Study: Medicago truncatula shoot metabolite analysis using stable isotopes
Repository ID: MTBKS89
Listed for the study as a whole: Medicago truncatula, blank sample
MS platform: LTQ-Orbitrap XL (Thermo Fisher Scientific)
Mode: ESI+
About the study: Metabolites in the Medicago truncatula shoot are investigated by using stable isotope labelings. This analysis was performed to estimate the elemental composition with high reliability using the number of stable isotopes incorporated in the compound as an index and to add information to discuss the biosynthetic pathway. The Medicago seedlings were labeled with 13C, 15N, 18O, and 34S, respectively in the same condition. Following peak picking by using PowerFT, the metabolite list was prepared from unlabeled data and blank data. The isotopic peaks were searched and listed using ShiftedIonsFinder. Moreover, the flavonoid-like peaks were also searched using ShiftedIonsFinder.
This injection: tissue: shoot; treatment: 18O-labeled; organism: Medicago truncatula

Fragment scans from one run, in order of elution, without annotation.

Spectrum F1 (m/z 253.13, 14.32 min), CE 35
253.08,73  244.29,224
243.55,149  239.32,59
238.34,75  236.28,310
235.20,999  232.91,161
229.53,72  225.20,380
224.16,186  223.07,52
217.19,71  212.08,69
211.13,190  210.18,58
209.16,95  208.04,68
207.08,131  196.37,55
195.12,156  193.12,159
182.07,73  163.06,86
150.02,294  120.12,78
112.13,138  91.06,210

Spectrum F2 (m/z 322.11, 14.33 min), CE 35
305.92,52  304.83,999
303.24,24  286.96,129
277.23,19  276.17,21
269.04,38  250.98,32
250.36,14  217.29,11
160.09,36  143.10,103
140.03,10  125.09,28

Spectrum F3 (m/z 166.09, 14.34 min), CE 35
154.34,20  153.72,13
149.04,190  148.05,33
145.34,31  138.21,16
125.10,24  124.02,59
120.06,999

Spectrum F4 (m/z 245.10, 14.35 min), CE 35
236.06,63  227.93,226
227.04,145  225.12,19
217.26,11  209.15,14
204.17,11  203.13,17
202.18,10  201.02,11
199.11,525  158.05,22
157.15,11  156.05,999
139.12,20  124.05,717
122.09,118

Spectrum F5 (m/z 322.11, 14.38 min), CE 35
312.76,14  304.95,999
304.34,140  303.48,29
302.02,13  286.90,127
277.06,11  276.11,48
269.04,40  250.81,52
193.09,20  160.06,46
143.07,128  140.10,13
125.02,22

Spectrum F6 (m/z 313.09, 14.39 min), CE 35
306.96,10  304.38,14
295.15,54  294.49,16
293.19,12  267.21,19
248.95,11  224.18,11
203.19,999  185.18,13

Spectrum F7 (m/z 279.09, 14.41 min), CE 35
279.19,13  262.16,22
261.14,163  252.24,11
251.20,999  238.14,13
233.13,58  220.16,19
219.35,15  204.94,17
201.09,19  195.05,147
183.17,38  167.06,33
163.07,38  162.12,10
150.13,20  144.00,17
138.04,27  135.05,28
116.96,11

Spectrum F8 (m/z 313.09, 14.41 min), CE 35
295.08,54  268.32,10
267.10,13  224.11,18
203.06,999  201.05,12
185.15,13

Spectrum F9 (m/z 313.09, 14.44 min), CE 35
304.33,10  295.18,41
269.27,10  203.18,999
201.10,15  185.16,17

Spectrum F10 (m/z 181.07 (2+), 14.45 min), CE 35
164.07,25  163.16,30
158.08,999  135.13,21

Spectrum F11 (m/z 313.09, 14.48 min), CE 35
304.86,12  303.68,18
296.34,18  295.19,105
294.32,26  293.43,13
269.24,20  268.17,12
267.02,30  255.28,15
253.20,13  203.12,999
201.09,15  197.25,11

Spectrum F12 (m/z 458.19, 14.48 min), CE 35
449.21,80  440.35,204
439.62,56  438.27,111
414.27,66  411.67,50
405.08,81  387.15,70
326.25,157  308.94,548
295.12,141  294.49,44
279.02,312  276.94,91
273.07,999  271.19,55
261.20,176  258.93,146
255.19,133  243.14,697
241.15,66  237.24,117
225.23,92  217.00,54
213.22,239  187.18,102
183.17,87  146.99,63

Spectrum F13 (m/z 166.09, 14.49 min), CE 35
154.51,11  153.82,11
149.09,69  148.03,22
145.23,23  138.00,16
125.05,21  124.06,47
120.06,999

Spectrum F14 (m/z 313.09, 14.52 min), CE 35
304.76,62  303.74,115
299.37,27  296.20,46
295.13,270  294.38,51
293.35,51  292.47,61
285.14,40  284.20,52
281.35,29  270.36,55
269.05,57  267.34,31
266.74,43  257.18,30
256.27,29  255.31,41
254.52,31  253.19,29
251.29,31  248.87,34
239.37,26  224.10,31
203.13,999  201.17,32
185.17,33  181.09,30

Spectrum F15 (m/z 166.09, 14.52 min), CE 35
154.53,11  149.00,61
148.12,23  145.26,17
125.05,21  124.07,45
120.04,999

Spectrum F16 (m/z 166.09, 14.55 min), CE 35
154.46,11  153.76,11
149.14,57  148.06,25
145.21,28  138.14,12
125.03,15  124.03,40
120.03,999

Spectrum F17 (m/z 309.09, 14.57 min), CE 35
299.99,24  298.99,12
296.86,10  293.36,14
292.28,17  291.09,393
289.15,240  285.85,11
281.07,19  279.52,20
274.14,14  267.25,12
265.16,83  264.23,16
263.12,999  261.13,49
259.30,17  255.94,11
253.25,14  251.31,15
245.23,33  206.18,43
203.11,11  175.15,21
160.10,363  148.19,17
147.34,11  130.16,10

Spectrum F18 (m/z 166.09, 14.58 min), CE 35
154.02,15  149.07,61
148.03,15  125.06,13
124.09,27  120.08,999

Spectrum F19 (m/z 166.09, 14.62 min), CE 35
154.67,16  153.25,21
149.10,56  148.05,15
145.26,18  144.46,64
125.92,169  125.27,18
124.21,16  121.06,93
120.03,999

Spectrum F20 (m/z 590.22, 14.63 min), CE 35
573.30,999  572.17,404
555.27,62  554.34,41
551.80,12  546.26,23
501.31,13  476.26,54
475.52,12  458.26,324
440.21,13  347.25,129
346.12,65  329.33,295
244.24,101  227.24,68
226.08,23

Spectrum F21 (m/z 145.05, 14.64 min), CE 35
141.70,44  135.99,16
135.36,37  132.99,402
130.34,25  129.40,16
128.16,64  127.06,999
124.05,428  121.63,80
116.96,109  115.01,33
112.55,39  110.00,14
109.02,34  104.02,196
102.97,27  101.97,61
101.02,32  100.08,29
98.98,242  97.01,93
86.08,15  85.03,93
76.99,16  74.03,23
71.04,12  69.04,14

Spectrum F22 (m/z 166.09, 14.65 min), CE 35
149.08,51  144.41,16
125.95,36  121.08,83
120.01,999

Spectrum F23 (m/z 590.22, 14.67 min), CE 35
580.76,12  573.22,999
572.19,483  555.31,65
554.39,31  544.24,22
501.04,15  476.21,52
470.42,10  461.36,15
458.17,410  440.23,29
430.15,17  414.43,11
347.15,126  346.18,63
329.27,327  244.21,142
227.24,51  226.46,51
181.15,18

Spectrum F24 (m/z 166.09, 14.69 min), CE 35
149.00,46  121.12,85
120.04,999

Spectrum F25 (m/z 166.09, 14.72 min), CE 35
149.07,49  121.05,86
120.05,999

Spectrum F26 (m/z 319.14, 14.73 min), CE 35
319.24,54  309.91,91
304.79,60  302.16,137
301.08,423  299.17,49
296.08,59  289.68,99
288.35,54  287.26,50
277.77,85  276.30,67
275.23,283  273.17,135
272.40,46  261.28,46
248.31,52  216.26,140
213.12,56  202.79,50
189.13,48  187.16,85
184.92,98  171.21,58
157.18,999  156.56,52
149.16,61  147.96,114

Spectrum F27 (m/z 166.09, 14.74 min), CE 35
149.02,59  121.07,78
120.06,999

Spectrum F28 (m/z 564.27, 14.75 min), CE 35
554.91,12  546.32,22
490.17,24  435.28,30
399.25,30  325.10,39
218.76,10  166.06,999

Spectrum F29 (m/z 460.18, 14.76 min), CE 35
443.30,11  442.16,53
440.15,28  414.37,12
166.06,999

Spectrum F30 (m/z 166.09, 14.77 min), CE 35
149.01,47  121.06,75
120.04,999

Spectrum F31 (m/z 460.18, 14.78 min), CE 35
442.13,52  440.30,22
166.06,999

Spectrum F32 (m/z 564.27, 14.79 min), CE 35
555.16,12  546.19,36
517.90,10  490.12,27
472.19,10  459.23,12
435.23,31  399.23,158
381.29,10  324.99,53
271.17,11  166.06,999

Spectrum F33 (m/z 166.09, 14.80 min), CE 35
149.02,34  121.09,59
120.09,999

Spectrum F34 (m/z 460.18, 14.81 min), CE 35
442.16,60  440.14,49
425.00,12  423.30,16
422.27,11  166.11,999

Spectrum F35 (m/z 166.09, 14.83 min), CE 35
148.98,49  121.16,73
120.05,999

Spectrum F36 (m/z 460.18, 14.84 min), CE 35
443.22,19  442.13,79
440.24,64  425.28,15
423.23,24  422.41,15
166.02,999

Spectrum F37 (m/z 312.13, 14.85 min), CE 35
276.93,999  266.08,16
259.06,56  249.13,92
248.34,16  231.02,237
127.09,18  104.98,28

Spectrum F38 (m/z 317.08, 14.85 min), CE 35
299.12,22  273.18,999
271.04,59  255.10,22
231.18,64  228.04,16
227.09,31

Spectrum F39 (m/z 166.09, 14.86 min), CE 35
149.07,46  121.08,77
120.07,999

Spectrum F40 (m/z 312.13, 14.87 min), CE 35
276.94,999  266.17,14
259.07,51  249.06,97
248.44,26  231.02,238
127.00,19  105.06,34

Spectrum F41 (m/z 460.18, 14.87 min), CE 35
443.00,20  442.17,146
440.15,151  425.35,31
423.20,34  422.27,22
414.18,18  313.27,41
166.09,999

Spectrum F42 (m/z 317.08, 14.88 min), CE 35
299.18,13  273.09,999
271.23,46  255.08,20
248.25,15  231.11,67
228.16,12  227.12,32

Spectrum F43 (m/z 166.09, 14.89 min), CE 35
148.99,55  121.04,86
120.07,999

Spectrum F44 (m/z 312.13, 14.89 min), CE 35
276.89,999  266.11,18
259.07,55  249.03,99
248.39,17  230.99,248
127.05,21  105.07,31

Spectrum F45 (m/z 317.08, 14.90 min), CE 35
299.25,23  273.17,999
271.03,43  255.31,21
231.12,65  227.12,27
213.08,11

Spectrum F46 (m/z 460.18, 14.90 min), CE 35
451.34,34  450.51,36
443.23,40  442.10,417
440.19,348  439.16,50
434.87,11  431.90,21
425.35,30  424.40,14
423.22,53  422.28,36
420.12,18  416.26,11
413.83,26  381.97,19
339.23,12  331.21,11
313.21,182  284.09,25
166.11,999

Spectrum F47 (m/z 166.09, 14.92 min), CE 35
148.99,56  125.90,16
121.04,75  120.05,999

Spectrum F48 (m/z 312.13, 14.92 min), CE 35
276.93,999  266.12,25
259.18,59  248.99,116
230.99,241  127.02,21
105.03,32

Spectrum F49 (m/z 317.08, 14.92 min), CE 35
300.26,11  299.19,24
298.47,10  273.12,999
271.18,64  255.15,25
231.17,75  227.11,29

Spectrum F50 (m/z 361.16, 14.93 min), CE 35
344.18,20  342.95,384
342.31,59  341.12,232
323.14,99  317.09,22
315.19,11  304.27,19
214.11,19  213.10,70
186.24,12  185.19,20
184.09,999  166.10,124
148.18,11

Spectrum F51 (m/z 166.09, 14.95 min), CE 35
149.03,47  144.30,14
125.98,28  121.04,80
120.05,999
